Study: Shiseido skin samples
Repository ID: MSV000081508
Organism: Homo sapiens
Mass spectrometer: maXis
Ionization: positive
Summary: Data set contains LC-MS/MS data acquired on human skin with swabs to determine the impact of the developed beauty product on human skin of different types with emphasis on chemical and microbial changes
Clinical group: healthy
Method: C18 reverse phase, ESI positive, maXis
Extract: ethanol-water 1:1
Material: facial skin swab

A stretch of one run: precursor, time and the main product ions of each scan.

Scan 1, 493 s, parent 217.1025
217.103;100 157.003;15 200.076;12 143.953;10 193.973;10 176.092;9.

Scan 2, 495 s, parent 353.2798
331.301;100 277.146;30 284.811;27 289.173;26 153.056;22 119.069;21 313.304;18 332.317;17 97.099;17 154.102;16 353.280;15 330.815;7.

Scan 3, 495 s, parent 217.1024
217.104;100 80.947;17 199.082;12.

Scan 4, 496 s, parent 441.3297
441.336;100 284.811;17 91.004;11 232.198;9 439.240;9 269.225;8 367.790;8 185.040;7 240.873;7 439.327;7 268.820;7 185.884;4.

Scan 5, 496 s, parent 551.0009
537.007;100 529.979;93 276.167;80 220.123;78 89.063;75 377.202;72 115.964;70 331.167;70 384.737;63 311.287;56 300.316;54 376.729;54 529.504;54 246.946;51 229.923;51 441.473;50 415.876;49 536.303;46.

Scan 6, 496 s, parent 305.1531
279.901;100 209.040;96 216.108;76 117.958;68 282.900;55 248.888;51.

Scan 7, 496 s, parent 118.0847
118.085;100 99.511;20 84.788;3 109.592;3.

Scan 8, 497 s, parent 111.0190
97.010;100 109.018;88 107.011;67.

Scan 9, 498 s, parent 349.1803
349.183;100 284.819;15 321.196;10 132.981;8 280.892;7 305.950;7 310.803;6 347.133;6 139.877;2.

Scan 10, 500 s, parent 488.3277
488.331;100 166.088;25 361.187;24 485.849;24 93.088;22 178.117;18 221.141;17 485.336;16 417.247;16 227.207;15 115.968;15 350.807;14 352.791;13 486.376;13 424.361;10 415.814;10 300.889;8 408.798;7.

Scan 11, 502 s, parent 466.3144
437.240;100 310.884;88 200.177;87 168.892;84 422.813;84 284.810;82 406.330;72 445.074;70 101.084;66 332.852;56 180.955;39.

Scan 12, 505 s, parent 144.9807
121.966;100 144.981;76.

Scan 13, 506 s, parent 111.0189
100.013;100 107.014;79 101.055;67 101.008;65 98.962;44.

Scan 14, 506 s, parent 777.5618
777.568;100 534.010;5 257.099;5 162.083;5 775.493;4 287.147;4 509.700;4 657.659;4 774.787;4 775.523;4 231.065;4 552.143;4 439.165;4 117.088;4 496.987;4 376.245;3 684.638;3 551.351;3.

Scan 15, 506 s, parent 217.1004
192.975;100 174.967;95 133.926;66.

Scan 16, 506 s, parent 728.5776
239.149;100 221.141;73 389.259;64 297.335;63 371.221;62 143.107;61 159.134;57 553.645;53 683.380;52 198.865;48 466.771;48 515.347;46 312.778;44 698.669;44 571.398;42 709.729;40 581.670;39 445.313;39.

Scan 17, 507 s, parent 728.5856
728.590;100 187.146;22 293.896;22 603.423;21 457.255;19 397.207;19 634.678;19 480.298;17 409.228;17 115.077;16 443.350;16 299.067;16 133.082;16 338.998;15 667.528;15 461.313;15 448.709;15 708.475;15.

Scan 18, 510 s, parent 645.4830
645.490;100 143.036;4 462.751;2 283.263;2 127.112;2 544.386;2 643.472;2 484.738;2 319.181;2 336.788;2 563.359;1 642.556;1 436.740;1 643.881;1 267.221;1.

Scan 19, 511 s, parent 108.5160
108.081;100.

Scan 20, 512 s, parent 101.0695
101.070;100 100.512;30.

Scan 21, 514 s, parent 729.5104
729.518;100 284.814;29 621.427;19 284.260;16 200.160;16 313.200;16 408.314;15 529.337;15 727.600;15 615.446;14 714.513;13 277.096;13 393.270;13 231.037;13 175.132;13 663.386;13 502.767;12 342.803;12.

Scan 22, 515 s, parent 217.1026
217.102;100 135.089;12.

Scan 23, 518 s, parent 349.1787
349.180;100 190.902;10 304.267;6 263.878;6.

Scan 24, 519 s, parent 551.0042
227.201;100 537.000;97 538.010;44 528.988;38 313.279;37 184.952;33 282.292;31 117.962;31 528.149;30 184.887;28 305.234;27 95.009;26 190.902;26 162.019;25 531.266;24 320.125;22 223.161;22 273.252;21.

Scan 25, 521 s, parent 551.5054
227.200;100 228.204;23 527.995;9 190.905;8 207.000;7 537.991;6 415.973;6 312.211;6 537.030;6 404.749;6 299.927;5 175.091;5 477.316;5 225.874;5 148.046;4 229.908;4 472.986;4 297.280;4.

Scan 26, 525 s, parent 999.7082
227.199;100 228.201;16 999.713;13 359.286;4 315.255;3.

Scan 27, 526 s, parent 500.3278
500.333;100 227.199;69 183.174;7 382.789;4 226.138;3 389.204;3 109.098;3 498.391;3 162.012;3 466.530;3 228.207;3 123.114;3 497.374;3 331.164;2 89.061;2 246.075;2 441.289;2.

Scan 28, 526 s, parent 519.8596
267.984;100 227.204;93 302.830;78 505.202;69 183.170;67 180.871;64 518.332;59 455.961;57 227.018;53 283.171;48 512.853;41 515.751;40 136.171;18 186.215;18 503.127;16 139.145;11.

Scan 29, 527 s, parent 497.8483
227.201;100 152.060;22 158.962;18 183.161;15 109.101;12 486.302;11 272.157;10 303.829;10 284.811;10 495.407;10 328.122;9 496.288;9 302.834;9 332.975;8 478.818;8 284.784;7 226.954;7 452.385;7.

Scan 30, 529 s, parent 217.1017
217.103;100 80.937;2.
